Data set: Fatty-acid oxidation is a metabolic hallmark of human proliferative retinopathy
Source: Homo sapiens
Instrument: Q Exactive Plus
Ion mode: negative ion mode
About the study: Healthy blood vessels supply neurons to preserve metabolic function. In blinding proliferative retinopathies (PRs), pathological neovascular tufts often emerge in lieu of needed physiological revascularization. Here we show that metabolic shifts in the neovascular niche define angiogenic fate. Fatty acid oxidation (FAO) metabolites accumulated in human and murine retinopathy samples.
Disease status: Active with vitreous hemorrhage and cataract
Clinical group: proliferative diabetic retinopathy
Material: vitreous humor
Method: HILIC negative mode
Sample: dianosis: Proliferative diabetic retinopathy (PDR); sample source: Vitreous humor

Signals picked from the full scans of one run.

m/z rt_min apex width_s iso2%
89.024 11.59 1.1e6 2 -
120.022 11.59 2.1e5 13 -
212.065 11.60 1.6e5 24 -
172.951 11.63 4.0e5 7 -
76.970 11.65 1.6e6 2 -
293.891 11.65 1.2e6 209 -
76.970 11.68 1.4e6 2 -
294.943 11.68 2.8e5 251 -
89.024 11.69 1.1e6 1 -
89.024 11.71 1.1e6 1 -
76.970 11.71 1.4e6 2 -
172.951 11.71 3.7e5 11 -
89.024 11.72 1.1e6 2 -
76.970 11.76 1.5e6 3 -
89.024 11.76 1.2e6 5 -
314.929 11.76 1.4e5 194 -
165.051 11.78 3.9e5 10 -
419.089 11.79 1.7e6 10 -
76.970 11.79 1.5e6 3 -
187.046 11.79 6.2e5 11 -
105.019 11.79 2.4e5 21 -
209.041 11.82 8.5e5 11 -
420.092 11.82 4.6e5 11 -
187.548 11.82 1.7e5 8 -
172.950 11.83 4.2e5 6 -
212.065 11.83 1.5e5 9 -
209.543 11.83 2.1e5 11 -
76.970 11.86 1.6e6 4 -
371.869 11.87 7.8e5 179 -
89.024 11.87 1.1e6 3 -
76.970 11.88 1.5e6 1 -
336.899 11.88 4.4e5 178 -
136.991 11.91 3.7e5 40 -
76.970 11.92 1.4e6 2 -
172.951 11.93 3.6e5 7 -
76.970 11.94 1.4e6 1 -
172.950 11.94 4.1e5 7 -
550.768 11.94 2.0e5 40 -
430.836 11.94 8.9e5 163 -
76.970 11.96 1.5e6 2 -
212.065 11.96 1.6e5 24 -
76.970 11.97 1.4e6 1 -
76.970 12.00 1.5e6 3 -
89.024 12.00 1.2e6 4 -
161.046 12.00 1.5e5 5 -
76.970 12.04 1.5e6 1 -
273.053 12.04 1.5e5 1 -
396.866 12.04 1.4e5 81 -
372.866 12.06 5.6e5 180 -
173.961 12.06 1.8e5 16 -
76.970 12.07 1.4e6 1 -
172.950 12.08 3.6e5 8 -
89.024 12.09 1.0e6 5 -
76.970 12.10 1.5e6 2 -
172.951 12.13 4.3e5 10 -
76.970 12.13 1.4e6 2 -
352.858 12.14 5.5e5 175 -
105.019 12.14 2.0e5 14 -
294.889 12.16 9.0e5 209 -
76.970 12.16 1.4e6 3 -
136.991 12.16 4.0e5 56 -
76.970 12.21 1.5e6 2 -
172.951 12.21 3.7e5 10 -
172.951 12.21 3.6e5 10 -
76.970 12.25 1.4e6 3 -
89.024 12.25 1.2e6 2 -
420.092 12.25 4.0e5 15 -
419.089 12.27 1.7e6 16 -
165.051 12.27 3.7e5 15 -
76.970 12.28 1.5e6 2 -
187.046 12.28 5.7e5 14 -
209.543 12.28 2.3e5 12 -
173.961 12.28 1.5e5 10 -
172.951 12.29 4.0e5 6 -
212.067 12.29 1.5e5 2 -
76.970 12.30 1.5e6 2 -
89.024 12.30 1.1e6 8 -
209.041 12.30 7.8e5 17 -
187.548 12.30 1.7e5 12 -
295.888 12.32 1.5e5 107 -
212.065 12.32 1.4e5 8 -
76.970 12.34 1.4e6 2 -
76.970 12.38 1.5e6 3 -
95.980 12.38 4.3e5 29 -
212.065 12.38 1.6e5 6 -
172.950 12.39 4.0e5 7 -
432.832 12.39 2.2e5 110 -
490.802 12.41 2.5e5 135 -
353.858 12.41 1.7e5 140 -
89.024 12.42 1.1e6 3 -
116.929 12.42 3.8e5 62 -
95.980 12.42 4.4e5 10 -
76.970 12.42 1.4e6 1 -
89.024 12.50 1.1e6 5 -
76.970 12.52 1.4e6 1 -
172.950 12.54 3.6e5 7 -
120.022 12.55 3.2e5 3 -
76.970 12.55 1.4e6 3 -
142.017 12.56 3.6e5 2 -
89.024 12.58 9.9e5 1 -
142.017 12.60 1.0e6 2 -
120.523 12.60 3.2e5 2 -
431.835 12.60 2.9e5 158 -
89.024 12.60 1.0e6 1 -
172.951 12.61 3.4e5 6 -
76.970 12.62 1.4e6 4 -
311.902 12.63 1.2e6 205 -
312.899 12.63 8.1e5 204 -
120.523 12.63 7.3e5 1 -
508.813 12.63 3.2e5 152 -
89.024 12.64 1.1e6 3 -
172.951 12.65 3.6e5 9 -
120.524 12.67 1.9e6 2 -
142.518 12.69 1.4e6 8 -
196.053 12.70 1.5e6 8 -
76.970 12.70 1.4e6 4 -
89.024 12.70 1.0e6 2 -
165.014 12.71 1.7e5 7 -
76.970 12.73 1.3e6 1 -
76.970 12.75 1.3e6 3 -
89.024 12.77 1.1e6 4 -
172.950 12.77 3.2e5 7 -
120.523 12.78 9.6e5 3 -
76.970 12.81 1.2e6 3 -
172.951 12.82 3.5e5 7 -
76.970 12.85 1.3e6 2 -
173.961 12.87 1.4e5 1 -
120.022 12.88 1.2e6 6 -
76.970 12.90 1.3e6 4 -
172.951 12.90 3.5e5 7 -
89.024 12.90 1.1e6 2 -
141.017 12.94 1.9e6 2 -
89.024 12.98 1.1e6 3 -
120.022 12.99 7.5e5 6 -
172.951 12.99 3.6e5 9 -
391.909 12.99 2.0e5 136 -
76.970 12.99 1.3e6 4 -
89.024 13.00 1.0e6 1 -
89.024 13.04 1.1e6 6 -
172.951 13.05 3.4e5 8 -
76.970 13.06 1.4e6 2 -
136.991 13.06 3.2e5 4 -
172.951 13.09 3.4e5 7 -
142.017 13.09 2.6e5 14 -
95.980 13.12 4.2e5 38 -
136.991 13.12 3.2e5 2 -
76.970 13.12 1.4e6 4 -
141.017 13.15 1.9e6 1 -
120.022 13.15 4.6e5 4 -
89.024 13.17 1.0e6 4 -
412.825 13.17 2.5e5 158 -
141.017 13.18 1.9e6 4 -
172.951 13.20 3.9e5 10 -
212.065 13.20 1.5e5 17 -
76.970 13.21 1.4e6 4 -
172.952 13.22 3.0e5 3 -
141.017 13.23 1.9e6 5 -
76.970 13.23 1.3e6 1 -
89.024 13.23 9.7e5 2 -
172.951 13.23 3.7e5 10 -
173.962 13.23 1.5e5 7 -
95.980 13.27 3.8e5 2 -
89.024 13.27 9.9e5 2 -
120.022 13.30 4.0e5 13 -
76.970 13.30 1.5e6 2 -
95.980 13.30 4.4e5 3 -
172.951 13.30 3.9e5 9 -
89.024 13.32 1.1e6 4 -
76.970 13.35 1.4e6 6 -
89.024 13.36 1.0e6 1 -
95.980 13.36 3.7e5 3 -
172.951 13.37 3.5e5 8 -
89.024 13.39 1.0e6 3 -
390.965 13.41 2.3e5 173 -
89.024 13.41 1.0e6 2 -
172.952 13.41 3.1e5 1 -
448.846 13.41 2.2e5 153 -
76.970 13.42 1.4e6 2 -
89.024 13.44 8.6e5 1 -
89.024 13.45 1.1e6 6 -
142.017 13.47 1.8e5 20 -
95.980 13.49 3.9e5 1 -
76.970 13.49 1.4e6 4 -
172.951 13.50 3.6e5 7 -
76.970 13.51 1.5e6 1 -
141.017 13.52 1.9e6 2 -
89.024 13.52 1.0e6 1 -
172.951 13.53 3.4e5 7 -
172.951 13.54 3.8e5 7 -
212.067 13.54 1.5e5 9 -
76.970 13.54 1.4e6 4 -
120.022 13.54 2.6e5 9 -
141.017 13.56 1.9e6 3 -
95.980 13.59 4.4e5 8 -
76.970 13.60 1.3e6 2 -
89.024 13.61 1.0e6 3 -
172.951 13.63 3.6e5 6 -
76.970 13.63 1.3e6 3 -
89.024 13.66 1.0e6 2 -
76.970 13.66 1.4e6 2 -
89.024 13.69 1.2e6 2 -
76.970 13.69 1.2e6 2 -
89.024 13.72 1.1e6 1 -
76.970 13.73 1.4e6 3 -
172.951 13.73 3.8e5 9 -
173.962 13.73 1.6e5 9 -
76.970 13.75 1.4e6 3 -
365.556 13.76 2.5e5 22 -
76.970 13.76 1.4e6 2 -
89.024 13.78 1.1e6 3 -
76.970 13.79 1.4e6 2 -
172.951 13.82 3.9e5 5 -
212.065 13.82 1.6e5 8 -
76.970 13.82 1.6e6 2 -
89.024 13.82 1.1e6 3 -
243.368 13.82 2.8e5 15 -
172.951 13.83 4.2e5 8 -
136.991 13.84 4.1e5 44 -
364.562 13.84 1.5e5 3 -
313.931 13.85 5.9e5 184 -
115.004 13.85 1.6e5 31 -
172.952 13.86 4.2e5 3 -
76.970 13.86 1.7e6 3 -
213.707 13.86 2.1e5 13 -
199.044 13.86 1.7e5 16 -
89.024 13.87 1.3e6 2 -
243.034 13.87 5.4e5 36 -
410.083 13.87 6.8e5 23 -
365.054 13.87 5.8e5 37 -
116.929 13.87 4.0e5 63 -
228.705 13.87 1.5e5 10 -
76.970 13.88 1.7e6 1 -
228.370 13.90 2.9e5 20 -
172.951 13.91 4.2e5 4 -
258.390 13.92 1.5e5 12 -
136.991 13.93 4.2e5 45 -
212.065 13.93 1.9e5 12 -
76.970 13.94 1.6e6 2 -
237.030 13.94 1.6e5 16 -
273.387 13.95 1.4e5 8 -
172.951 13.95 4.7e5 4 -
172.952 13.97 3.8e5 5 -
108.996 13.98 3.7e5 8 -
117.019 13.98 1.6e5 68 -
76.970 14.01 1.8e6 1 -
212.065 14.01 2.1e5 9 -
410.585 14.01 3.2e5 24 -
273.053 14.01 2.7e5 9 -
76.970 14.04 1.8e6 3 -
141.017 14.04 1.9e6 33 -
89.024 14.04 1.6e6 9 -
108.996 14.04 5.2e5 4 -
76.970 14.07 1.8e6 1 -
156.999 14.08 1.6e5 92 -
95.980 14.08 5.9e5 28 -
173.962 14.08 1.7e5 18 -
89.024 14.08 1.6e6 2 -
172.951 14.09 4.6e5 12 -
212.067 14.09 2.9e5 35 -
156.001 14.09 2.3e5 176 -
89.024 14.10 1.6e6 2 -
96.977 14.10 3.4e5 262 -
116.929 14.11 2.3e5 13 -
172.951 14.11 4.5e5 6 -
89.024 14.14 1.5e6 1 -
172.952 14.14 3.6e5 6 -
599.381 14.14 1.6e5 35 -
76.970 14.15 1.8e6 1 -
119.017 14.15 4.1e5 18 -
537.343 14.15 2.3e5 50 -
214.082 14.15 1.6e5 21 -
173.962 14.15 1.4e5 4 -
248.973 14.16 1.9e6 29 -
173.009 14.16 5.7e5 60 -
172.968 14.16 1.8e5 29 -
425.292 14.17 2.8e5 34 -
132.996 14.17 1.5e5 29 -
108.996 14.18 7.4e5 2 -
89.024 14.19 1.6e6 3 -
315.254 14.19 3.5e5 10 -
467.302 14.19 1.4e5 40 -
76.970 14.20 1.8e6 2 -
468.286 14.20 3.5e5 41 -
177.040 14.20 6.8e5 24 -
173.962 14.20 1.7e5 4 -
89.024 14.22 1.7e6 2 -
407.281 14.22 7.4e5 42 -
141.017 14.22 1.6e6 3 -
364.239 14.22 1.6e5 36 -
212.083 14.23 2.1e5 20 -
486.316 14.23 1.4e5 31 -
141.017 14.24 1.8e6 3 -
108.996 14.25 9.4e5 2 -
89.024 14.26 1.6e6 2 -
132.996 14.26 1.7e5 31 -
76.970 14.26 1.8e6 5 -
105.019 14.26 3.9e5 39 -
310.036 14.26 2.2e5 35 -
512.331 14.27 3.8e5 45 -
215.074 14.27 2.0e5 52 -
365.223 14.27 1.5e5 40 -
433.297 14.27 6.9e5 41 -
390.255 14.27 2.2e5 28 -
554.372 14.27 1.7e5 38 -
485.313 14.28 4.7e5 42 -
235.954 14.28 3.9e5 67 -
172.951 14.28 3.9e5 4 -
212.065 14.28 3.0e5 37 -
173.961 14.28 1.6e5 4 -
511.328 14.28 1.4e6 45 -
307.098 14.28 5.9e5 14 -
493.318 14.28 1.7e5 34 -
449.292 14.28 1.6e5 31 -
177.040 14.29 7.2e5 8 -
408.284 14.29 1.5e5 28 -
192.070 14.30 1.8e5 58 -
233.155 14.30 1.8e5 11 -
205.160 14.31 1.4e5 6 -
173.962 14.31 1.4e5 4 -
95.980 14.31 4.3e5 2 -
172.951 14.31 4.0e5 4 -
116.929 14.31 1.8e5 19 -
108.996 14.32 9.6e5 1 -
212.086 14.33 2.5e5 60 -
281.249 14.33 1.6e5 20 -
108.996 14.33 9.6e5 3 -
494.302 14.33 2.8e5 61 -
172.951 14.34 3.8e5 9 -
119.017 14.36 4.4e5 14 -
96.976 14.36 3.0e5 54 -
141.011 14.37 1.8e5 9 -
76.970 14.43 1.5e6 2 -
172.951 14.44 3.5e5 10 -
89.024 14.45 1.8e6 7 -
177.040 14.45 6.4e5 1 -
141.017 14.46 1.8e6 3 -
76.970 14.46 1.4e6 5 -
175.035 14.47 1.6e5 9 -
514.303 14.47 2.7e5 40 -
119.017 14.47 4.0e5 22 -
265.148 14.49 5.6e5 4 -
175.036 14.49 1.5e5 12 -
337.206 14.50 1.8e5 4 -
175.051 14.52 1.5e5 9 -
172.951 14.53 3.7e5 16 -
311.169 14.53 2.9e5 6 -
274.060 14.55 4.5e5 68 -
172.952 14.55 3.4e5 5 -
313.042 14.55 2.0e5 78 -
497.276 14.55 1.5e5 31 -
325.185 14.56 2.8e5 6 -
177.040 14.57 7.3e5 9 -
108.996 14.58 8.2e5 2 -
305.216 14.58 3.6e5 9 -
253.217 14.58 1.4e5 6 -
227.202 14.59 8.0e5 6 -
86.000 14.59 4.3e5 17 -
293.180 14.59 4.3e5 4 -
339.200 14.59 3.4e5 6 -
108.996 14.60 7.6e5 1 -
76.970 14.61 1.2e6 2 -
86.000 14.61 4.4e5 1 -
319.232 14.61 2.3e5 16 -
175.035 14.61 1.4e5 14 -
307.195 14.62 1.7e5 4 -
177.040 14.64 6.1e5 2 -
108.996 14.64 6.9e5 1 -
105.019 14.65 3.0e5 9 -
241.217 14.66 1.7e5 8 -
250.145 14.67 2.9e5 5 -
86.000 14.68 5.0e5 2 -
212.066 14.68 1.6e5 2 -
281.249 14.69 3.5e5 6 -
194.053 14.72 2.8e5 92 -
172.951 14.72 2.7e5 9 -
366.053 14.72 1.9e5 86 -
195.051 14.73 2.1e5 70 -
212.067 14.73 1.4e5 4 -
175.051 14.73 1.4e5 20 -
156.013 14.74 9.6e5 82 -
211.065 14.74 4.3e5 93 -
172.952 14.74 2.5e5 3 -
105.019 14.74 2.8e5 5 -
76.970 14.76 6.1e5 2 -
86.000 14.76 5.6e5 4 -
283.264 14.78 1.2e6 8 -
172.951 14.78 2.5e5 7 -
172.952 14.79 2.8e5 4 -
116.072 14.79 1.4e5 41 -
121.030 14.80 2.3e5 18 -
115.040 14.82 1.9e5 17 -
103.040 14.82 1.4e5 12 -
108.996 14.83 3.0e5 2 -
86.000 14.84 5.9e5 2 -
76.970 14.85 5.7e5 5 -
352.038 14.87 4.2e5 95 -
249.977 14.87 2.2e5 16 -
172.950 14.88 2.5e5 4 -
86.000 14.88 7.0e5 7 -
76.970 14.88 6.8e5 3 -
